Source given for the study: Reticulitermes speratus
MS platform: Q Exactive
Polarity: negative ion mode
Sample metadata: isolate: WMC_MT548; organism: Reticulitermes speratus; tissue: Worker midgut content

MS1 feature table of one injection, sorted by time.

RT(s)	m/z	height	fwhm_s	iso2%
1050	254.9261	2.5e4	175	-
1050	340.9065	2.3e4	136	-
1050	458.8605	2.1e4	39	-
1050	523.7742	1.9e4	13	-
1050	396.9092	1.7e4	26	-
1050	379.1370	1.5e4	71	-
1050	434.8712	1.5e4	31	-
1052	450.8447	2.5e4	22	-
1052	404.8469	1.7e4	59	-
1052	420.8917	1.4e4	10	-
1054	348.9280	1.7e4	111	-
1056	402.9382	1.6e4	40	-
1056	443.8644	1.5e4	35	-
1057	521.8449	1.7e4	12	-
1057	364.8868	1.4e4	35	-
1059	329.8658	1.3e4	45	-
1062	434.8926	1.8e4	7	-
1062	358.8191	1.6e4	87	-
1062	753.4743	1.4e4	12	-
1064	391.8732	1.4e4	24	-
1066	305.9172	1.9e4	65	-
1066	412.8516	1.6e4	62	-
1066	283.9289	1.3e4	202	-
1068	653.3271	2.9e4	12	-
1068	343.0447	1.5e4	36	-
1068	374.8949	1.4e4	58	-
1068	442.8327	1.3e4	14	-
1070	275.9058	3.1e4	53	-
1070	444.9100	2.0e4	52	-
1070	437.8468	2.0e4	61	-
1070	294.9536	1.3e4	52	-
1070	308.9269	1.3e4	71	-
1070	257.9129	1.3e4	92	-
1071	475.8486	2.2e4	10	-
1071	650.4036	1.8e4	18	-
1071	324.9077	1.7e4	18	-
1071	566.7721	1.4e4	83	-
1071	530.8659	1.4e4	31	-
1071	459.8048	1.4e4	27	-
1073	480.9893	1.8e4	163	-
1075	348.8431	1.5e4	34	-
1075	447.9224	1.4e4	34	-
1075	278.9870	1.3e4	57	-
1076	224.9646	2.2e4	73	-
1076	585.8188	1.6e4	59	-
1076	290.9339	1.3e4	19	-
1078	236.9291	3.0e4	22	-
1080	261.8508	3.4e4	10	-
1080	500.7829	3.0e4	26	-
1080	311.8514	2.9e4	13	-
1080	469.7797	2.5e4	42	-
1080	501.8574	2.3e4	15	-
1080	421.8416	2.2e4	15	-
1080	342.8242	2.0e4	15	-
1080	241.9459	1.9e4	35	-
1080	657.2560	1.8e4	48	-
1080	363.9547	1.7e4	29	-
1080	491.8245	1.4e4	44	-
1080	439.8135	1.4e4	20	-
1080	342.8539	1.4e4	17	-
1080	511.7917	1.3e4	18	-
1082	317.8798	1.7e4	56	-
1084	568.3607	2.1e4	18	-
1086	489.8275	2.1e4	76	-
1086	485.8379	1.5e4	12	-
1086	496.1561	1.3e4	23	-
1091	700.3803	1.9e4	49	-
1091	650.4034	1.8e4	19	-
1091	445.8311	1.6e4	56	-
1091	358.8192	1.3e4	34	-
1094	416.8316	1.7e4	53	-
1094	452.8455	1.5e4	10	-
1094	357.0607	1.5e4	98	-
1096	323.0281	2.9e4	7	-
1096	450.8444	1.4e4	61	-
1096	341.8799	1.3e4	110	-
1098	566.7714	1.7e4	16	-
1098	315.0498	1.5e4	76	-
1100	416.8805	1.4e4	42	-
1101	438.3578	2.5e4	11	-
1101	221.9876	1.4e4	49	-
1101	453.8568	1.3e4	16	-
1101	364.8866	1.3e4	23	-
1103	366.8859	1.6e4	16	-
1103	348.9134	1.4e4	26	-
1103	438.9179	1.3e4	66	-
1105	336.8581	3.9e4	10	-
1105	488.8081	2.1e4	21	-
1105	573.7875	1.7e4	19	-
1105	521.7749	1.6e4	25	-
1105	324.9076	1.5e4	35	-
1105	326.8518	1.5e4	38	-
1105	308.9068	1.4e4	47	-
1106	698.9098	2.1e4	18	-
1106	426.8378	1.6e4	67	-
1106	442.8820	1.4e4	58	-
1108	230.9856	1.3e4	66	-
1110	370.9311	1.6e4	99	-
1110	473.8365	1.5e4	42	-
1112	427.8571	2.0e4	158	-
1112	475.8098	1.9e4	67	-
1112	592.8359	1.8e4	24	-
1112	343.1240	1.6e4	45	-
1114	262.9115	2.2e4	12	-
1114	392.8688	1.7e4	71	-
1114	549.3638	1.5e4	9	-
1116	608.8102	1.5e4	18	-
1116	322.9873	1.5e4	29	-
1116	601.7941	1.4e4	22	-
1118	391.8516	1.7e4	9	-
1118	343.8929	1.5e4	65	-
1118	328.8844	1.3e4	48	-
1118	412.8514	1.3e4	38	-
1119	353.8955	3.1e4	65	-
1119	521.8105	1.7e4	14	-
1119	343.0446	1.4e4	7	-
1122	753.4198	2.0e4	14	-
1122	333.8947	1.8e4	54	-
1122	542.8215	1.3e4	22	-
1122	340.9162	1.3e4	54	-
1124	374.8458	1.5e4	156	-
1124	342.0067	1.4e4	28	-
1127	492.8047	1.7e4	65	-
1127	289.9369	1.5e4	67	-
1128	430.8851	1.7e4	70	-
1128	414.9114	1.5e4	92	-
1128	484.8687	1.5e4	21	-
1130	533.8055	1.8e4	31	-
1131	485.8387	1.7e4	23	-
1131	348.8696	1.6e4	64	-
1133	316.8962	2.5e4	120	-
1133	440.7911	1.6e4	112	-
1135	283.9099	2.9e4	29	-
1135	334.9510	2.0e4	23	-
1137	329.8656	1.3e4	41	-
1137	573.7887	1.3e4	11	-
1138	457.3164	1.9e4	19	-
1140	601.7930	1.8e4	29	-
1140	378.9068	1.6e4	43	-
1140	301.9341	1.3e4	27	-
1143	292.9578	1.4e4	31	-
1144	488.8785	1.8e4	47	-
1146	533.8065	1.7e4	12	-
1146	348.8433	1.6e4	66	-
1146	330.9082	1.3e4	31	-
1148	380.8994	1.6e4	37	-
1148	305.9170	1.5e4	12	-
1149	437.8134	2.9e4	12	-
1149	404.8468	2.1e4	5	-
1149	324.9079	2.0e4	15	-
1149	318.9063	1.8e4	10	-
1149	450.8441	1.6e4	12	-
1149	234.9122	1.6e4	20	-
1149	328.8844	1.5e4	16	-
1149	334.8645	1.3e4	14	-
1149	305.8603	1.3e4	13	-
1151	508.8737	2.0e4	85	-
1151	349.9445	2.0e4	17	-
1151	411.8812	1.4e4	9	-
1153	325.8534	1.5e4	113	-
1155	469.7799	1.6e4	57	-
1155	340.9068	1.3e4	7	-
1156	304.9580	1.3e4	29	-
1158	409.8671	1.8e4	34	-
1158	261.8508	1.7e4	51	-
1158	381.8598	1.5e4	35	-
1158	346.8728	1.5e4	20	-
1158	290.9337	1.3e4	52	-
1158	409.9557	1.3e4	40	-
1160	289.9370	1.5e4	46	-
1160	343.0448	1.5e4	23	-
1161	592.8360	1.5e4	42	-
1162	300.9018	1.5e4	129	-
1164	366.9047	3.8e4	57	-
1164	434.8924	2.0e4	15	-
1164	371.8493	1.9e4	29	-
1164	500.7835	1.7e4	43	-
1164	384.0540	1.7e4	83	-
1164	496.1563	1.5e4	47	-
1166	488.8081	4.5e4	10	-
1166	346.8895	4.4e4	21	-
1166	540.8216	3.8e4	18	-
1166	521.7737	3.0e4	10	-
1166	349.8666	2.8e4	7	-
1166	505.8008	2.5e4	32	-
1166	498.7829	2.4e4	7	-
1166	328.8847	2.4e4	7	-
1166	453.8207	2.2e4	130	-
1166	437.8138	1.8e4	22	-
1166	459.8047	1.8e4	16	-
1166	410.8114	1.8e4	28	-
1166	326.8517	1.8e4	11	-
1166	305.8603	1.7e4	9	-
1166	492.8551	1.6e4	31	-
1166	566.7717	1.5e4	15	-
1167	511.8181	1.5e4	8	-
1169	430.8850	1.6e4	14	-
1171	299.2588	1.4e4	11	-
1173	456.8846	1.8e4	45	-
1175	353.8550	1.8e4	45	-
